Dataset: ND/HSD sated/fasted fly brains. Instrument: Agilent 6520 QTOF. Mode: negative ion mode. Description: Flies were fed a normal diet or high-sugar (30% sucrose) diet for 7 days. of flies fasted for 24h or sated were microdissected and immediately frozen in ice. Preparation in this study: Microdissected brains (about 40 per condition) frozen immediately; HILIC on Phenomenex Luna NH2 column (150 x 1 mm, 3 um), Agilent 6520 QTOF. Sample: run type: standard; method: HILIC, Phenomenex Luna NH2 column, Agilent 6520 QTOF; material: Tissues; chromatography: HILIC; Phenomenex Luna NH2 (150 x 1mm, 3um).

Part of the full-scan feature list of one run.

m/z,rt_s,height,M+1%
150.934,1909,1.1e3,-
638.783,1909,7.4e2,-
134.974,1909,6.3e2,-
1031.985,1909,5.5e2,-
261.057,1909,5.3e2,-
114.926,1911,1.0e3,-
415.869,1911,8.8e2,-
984.000,1913,9.8e2,-
958.980,1913,7.5e2,-
209.065,1914,6.4e2,-
490.802,1914,5.9e2,-
416.874,1915,8.8e2,-
330.915,1915,7.1e2,-
209.935,1915,6.2e2,-
656.791,1917,9.2e2,-
235.179,1917,8.6e2,-
594.780,1918,1.0e3,-
380.906,1918,9.7e2,-
193.055,1918,9.0e2,-
260.919,1918,7.3e2,-
353.857,1919,7.8e2,-
150.938,1919,6.9e2,-
364.889,1919,6.9e2,-
311.910,1919,6.8e2,-
285.044,1921,9.1e2,-
212.914,1921,6.5e2,-
138.940,1921,5.8e2,-
415.874,1922,1.1e3,-
199.169,1922,7.3e2,-
339.897,1922,6.2e2,-
205.161,1922,5.9e2,-
129.091,1923,6.1e2,-
198.955,1924,6.9e2,-
235.182,1925,1.0e3,-
196.905,1925,6.4e2,-
285.096,1926,1.3e3,-
318.890,1926,9.9e2,-
413.870,1926,9.1e2,-
434.974,1926,7.0e2,-
311.906,1927,8.4e2,-
150.934,1928,8.6e2,-
212.911,1928,8.1e2,-
430.830,1929,7.1e2,-
439.876,1930,7.5e2,-
455.833,1931,8.7e2,-
330.913,1931,7.7e2,-
312.987,1931,6.3e2,-
134.972,1931,5.4e2,-
235.180,1932,7.4e2,-
272.881,1932,6.3e2,-
417.076,1932,6.2e2,-
1031.971,1932,5.7e2,-
435.085,1933,1.4e3,25
520.847,1934,7.2e2,-
176.928,1934,6.0e2,-
983.997,1935,1.1e3,-
177.039,1935,9.9e2,-
458.833,1935,8.5e2,-
330.917,1935,7.3e2,-
441.874,1935,5.4e2,-
727.990,1935,5.4e2,-
152.931,1936,8.0e2,-
1030.014,1936,7.6e2,-
177.043,1937,9.9e2,-
115.077,1937,8.7e2,-
259.923,1937,7.1e2,-
370.868,1938,1.3e3,-
287.910,1938,6.4e2,-
150.936,1939,1.1e3,-
455.838,1939,7.7e2,-
138.937,1939,5.5e2,-
192.902,1940,1.1e3,-
209.935,1940,7.0e2,-
174.057,1940,6.1e2,-
596.819,1940,5.4e2,-
265.148,1941,1.3e3,-
285.049,1941,1.2e3,-
435.081,1941,9.0e2,-
212.074,1941,6.5e2,-
275.106,1942,6.9e2,-
358.880,1943,1.0e3,-
638.783,1943,6.7e2,-
212.914,1945,6.5e2,-
353.857,1945,5.8e2,-
272.882,1945,5.4e2,-
141.017,1946,6.5e2,-
214.909,1947,6.9e2,-
233.044,1948,1.2e3,-
638.776,1949,7.7e2,-
254.905,1949,5.8e2,-
165.020,1952,7.3e2,-
227.202,1952,7.2e2,-
354.854,1952,6.7e2,-
195.034,1952,5.4e2,-
691.976,1954,1.0e3,-
435.084,1954,9.1e2,-
441.870,1954,5.9e2,-
192.903,1955,1.2e3,-
517.850,1955,1.2e3,-
318.888,1955,1.1e3,-
209.933,1955,6.0e2,-
430.832,1956,7.9e2,-
134.975,1956,7.2e2,-
194.941,1957,1.2e3,-
281.251,1957,6.0e2,-
259.920,1958,8.5e2,-
270.883,1959,1.4e3,-
177.042,1959,8.5e2,-
458.827,1960,1.1e3,-
356.994,1961,1.1e3,-
415.875,1961,9.9e2,-
455.836,1961,8.4e2,-
214.912,1963,8.0e2,-
212.072,1963,6.2e2,-
205.160,1963,6.0e2,-
1031.978,1964,6.8e2,-
192.903,1965,1.2e3,-
415.871,1965,7.9e2,-
294.890,1965,7.7e2,-
227.201,1965,7.2e2,-
116.998,1965,6.6e2,-
152.930,1966,7.7e2,-
477.841,1966,6.6e2,-
1030.004,1967,9.3e2,-
259.920,1967,7.4e2,-
330.920,1967,6.3e2,-
272.879,1967,6.3e2,-
141.013,1967,5.8e2,-
656.797,1968,6.0e2,-
214.914,1969,9.1e2,-
399.860,1969,7.7e2,-
380.905,1969,7.3e2,-
656.789,1969,6.7e2,-
490.800,1969,6.2e2,-
196.906,1969,6.1e2,-
455.831,1969,5.8e2,-
417.074,1969,5.3e2,-
247.049,1970,7.9e2,-
209.066,1970,6.6e2,-
234.921,1972,1.4e3,-
177.041,1973,8.6e2,-
430.835,1974,9.5e2,-
134.973,1974,6.4e2,-
152.933,1974,6.1e2,-
176.928,1974,5.5e2,-
259.922,1975,6.4e2,-
339.899,1975,6.2e2,-
212.075,1975,6.1e2,-
399.864,1976,6.2e2,-
285.048,1977,1.1e3,-
364.890,1977,6.8e2,-
413.877,1977,5.7e2,-
458.831,1978,9.1e2,-
205.162,1978,8.0e2,-
430.831,1978,6.4e2,-
158.125,1978,5.3e2,-
440.871,1979,1.3e3,-
520.845,1980,6.1e2,-
314.901,1981,7.5e2,-
235.182,1982,1.0e3,-
177.041,1983,8.9e2,-
439.871,1983,5.5e2,-
435.080,1984,9.4e2,-
176.929,1984,6.5e2,-
233.043,1987,1.0e3,-
354.851,1987,5.4e2,-
285.045,1988,1.0e3,-
120.038,1988,1.0e3,-
807.991,1988,7.3e2,-
706.989,1988,5.6e2,-
500.842,1989,8.1e2,-
350.109,1989,5.7e2,-
417.074,1989,5.6e2,-
413.872,1990,5.7e2,-
536.808,1991,9.6e2,-
477.840,1991,8.2e2,-
196.906,1991,7.5e2,-
152.932,1993,7.1e2,-
314.903,1994,8.2e2,-
535.808,1995,1.1e3,-
552.816,1995,9.8e2,-
380.904,1995,9.6e2,-
533.815,1996,6.7e2,-
501.835,1996,5.5e2,-
1042.041,1997,5.9e2,-
209.935,1998,6.0e2,-
413.826,1999,6.1e2,-
192.901,2000,1.2e3,-
235.180,2000,7.3e2,-
287.911,2000,6.5e2,-
519.844,2001,6.5e2,-
1031.974,2001,5.8e2,-
416.865,2001,5.5e2,-
233.042,2002,8.6e2,-
257.925,2003,1.2e3,-
194.902,2003,6.4e2,-
177.043,2004,8.3e2,-
417.072,2004,6.1e2,-
312.983,2005,5.7e2,-
354.853,2006,7.0e2,-
439.875,2006,6.6e2,-
176.928,2006,6.0e2,-
141.017,2008,7.0e2,-
259.923,2009,8.1e2,-
235.183,2009,7.8e2,-
399.861,2009,7.2e2,-
294.887,2010,6.2e2,-
94.982,2010,5.5e2,-
417.079,2011,6.5e2,-
285.098,2012,1.3e3,-
435.083,2012,1.2e3,23
285.048,2012,1.0e3,-
706.994,2013,5.9e2,-
580.806,2013,5.5e2,-
235.180,2014,7.5e2,-
314.900,2014,6.9e2,-
519.849,2015,6.8e2,-
477.842,2015,5.6e2,-
285.044,2016,1.2e3,-
214.911,2016,8.2e2,-
212.074,2017,6.7e2,-
1042.034,2017,6.4e2,-
137.938,2017,5.5e2,-
457.828,2018,1.1e3,-
533.808,2018,7.7e2,-
141.017,2018,6.0e2,-
205.160,2019,7.1e2,-
260.920,2019,6.1e2,-
259.921,2020,7.7e2,-
379.906,2020,5.9e2,-
134.975,2022,7.2e2,-
477.834,2022,6.3e2,-
579.813,2023,8.5e2,-
209.068,2023,7.7e2,-
212.914,2023,7.4e2,-
209.933,2024,5.3e2,-
254.901,2026,5.5e2,-
247.047,2027,1.2e3,-
311.908,2027,6.2e2,-
440.871,2028,1.2e3,-
177.039,2028,1.0e3,-
330.916,2028,8.4e2,-
517.849,2028,7.1e2,-
272.880,2028,6.9e2,-
374.853,2028,6.9e2,-
430.833,2028,6.8e2,-
533.815,2028,6.2e2,-
285.047,2030,1.3e3,-
212.072,2030,7.0e2,-
577.818,2030,7.0e2,-
594.776,2030,6.9e2,-
150.935,2031,1.1e3,-
212.910,2031,6.1e2,-
807.989,2031,5.8e2,-
233.046,2032,9.7e2,-
358.877,2032,8.9e2,-
455.834,2032,8.5e2,-
415.875,2032,7.3e2,-
958.963,2032,5.4e2,-
533.811,2033,9.7e2,-
214.912,2033,9.1e2,-
138.939,2033,8.6e2,-
209.930,2033,5.8e2,-
519.848,2033,5.7e2,-
577.823,2034,6.8e2,-
212.075,2034,6.7e2,-
129.092,2034,6.2e2,-
287.912,2035,8.5e2,-
430.834,2035,7.7e2,-
520.846,2035,5.7e2,-
195.034,2036,6.4e2,-
253.020,2038,9.6e2,-
380.906,2038,7.3e2,-
579.813,2038,6.5e2,-
416.872,2038,6.1e2,-
174.059,2038,6.0e2,-
260.916,2039,6.1e2,-
265.148,2040,1.1e3,-
358.881,2042,8.7e2,-
706.989,2042,5.6e2,-
370.867,2043,1.4e3,-
177.043,2043,1.2e3,-
1015.984,2043,1.1e3,-
150.935,2043,9.5e2,-
314.905,2043,9.5e2,-
1042.038,2043,6.0e2,-
294.889,2044,8.6e2,-
434.970,2044,6.7e2,-
415.871,2046,7.7e2,-
807.995,2046,6.4e2,-
638.781,2047,5.8e2,-
293.893,2048,8.7e2,-
272.881,2049,5.7e2,-
205.157,2049,5.6e2,-
94.980,2049,5.5e2,-
176.930,2050,6.3e2,-
209.066,2050,6.2e2,-
413.877,2050,6.1e2,-
120.038,2051,1.0e3,-
311.906,2051,9.2e2,-
209.933,2052,7.4e2,-
260.920,2052,6.3e2,-
417.071,2053,6.6e2,-
339.896,2053,5.7e2,-
358.875,2054,1.0e3,-
293.889,2054,8.7e2,-
314.900,2054,7.2e2,-
247.048,2056,1.1e3,-
209.069,2056,8.5e2,-
293.893,2056,8.4e2,-
807.987,2056,6.9e2,-
259.920,2058,9.7e2,-
199.170,2058,8.2e2,-
287.913,2058,7.9e2,-
261.058,2058,6.8e2,-
212.913,2059,8.1e2,-
354.854,2060,7.5e2,-
272.881,2060,6.6e2,-
499.838,2060,5.5e2,-
416.870,2062,6.3e2,-
439.875,2062,5.8e2,-
254.906,2063,7.8e2,-
212.918,2063,7.0e2,-
177.040,2064,1.2e3,-
150.937,2064,1.1e3,-
294.892,2064,8.8e2,-
227.201,2064,7.6e2,-
533.812,2064,5.4e2,-
186.973,2065,1.1e3,-
552.816,2065,7.6e2,-
727.997,2065,6.0e2,-
165.018,2065,5.4e2,-
477.834,2066,5.6e2,-
94.982,2066,5.4e2,-
457.830,2067,1.0e3,-
458.829,2067,8.6e2,-
577.818,2067,6.9e2,-
517.851,2067,6.0e2,-
214.911,2068,1.3e3,-
594.780,2069,7.2e2,-
168.963,2069,6.8e2,-
477.840,2069,6.8e2,-
339.897,2069,6.5e2,-
247.049,2070,1.1e3,-
356.995,2070,1.0e3,-
358.880,2070,8.0e2,-
176.980,2070,6.3e2,-
155.061,2070,5.4e2,-
311.905,2071,6.8e2,-
257.924,2072,1.1e3,-
120.037,2072,1.1e3,-
176.928,2072,8.0e2,-
261.061,2072,6.7e2,-
314.896,2072,6.5e2,-
175.163,2072,6.2e2,-
293.890,2073,1.1e3,-
440.871,2073,1.1e3,-
235.181,2074,1.1e3,-
260.920,2074,6.9e2,-
173.077,2074,6.9e2,-
364.891,2075,8.3e2,-
274.881,2076,1.3e3,-
152.931,2076,1.2e3,-
374.851,2077,7.1e2,-
330.915,2078,8.7e2,-
256.237,2078,5.4e2,-
727.988,2078,5.3e2,-
176.930,2079,7.2e2,-
209.067,2080,9.4e2,-
579.815,2080,6.3e2,-
605.997,2080,5.4e2,-
691.975,2081,1.1e3,-
430.833,2081,8.2e2,-
254.902,2081,7.2e2,-
533.805,2081,7.0e2,-
612.785,2081,6.4e2,-
214.912,2082,1.1e3,-
314.902,2082,7.2e2,-
196.908,2083,7.3e2,-
311.903,2083,7.2e2,-
150.935,2085,1.3e3,-
457.831,2085,1.1e3,-
241.216,2085,6.1e2,-
535.808,2086,9.4e2,-
294.889,2086,8.9e2,-
212.916,2086,8.4e2,-
119.976,2086,5.6e2,-
135.971,2087,6.3e2,-
314.899,2087,6.1e2,-
173.078,2087,5.6e2,-
353.858,2087,5.4e2,-
517.850,2088,7.1e2,-
209.933,2088,7.0e2,-
413.860,2088,5.5e2,-
141.016,2089,8.8e2,-
691.977,2089,8.4e2,-
186.973,2089,8.0e2,-
129.090,2089,5.4e2,-
199.171,2090,9.8e2,-
212.912,2090,7.9e2,-
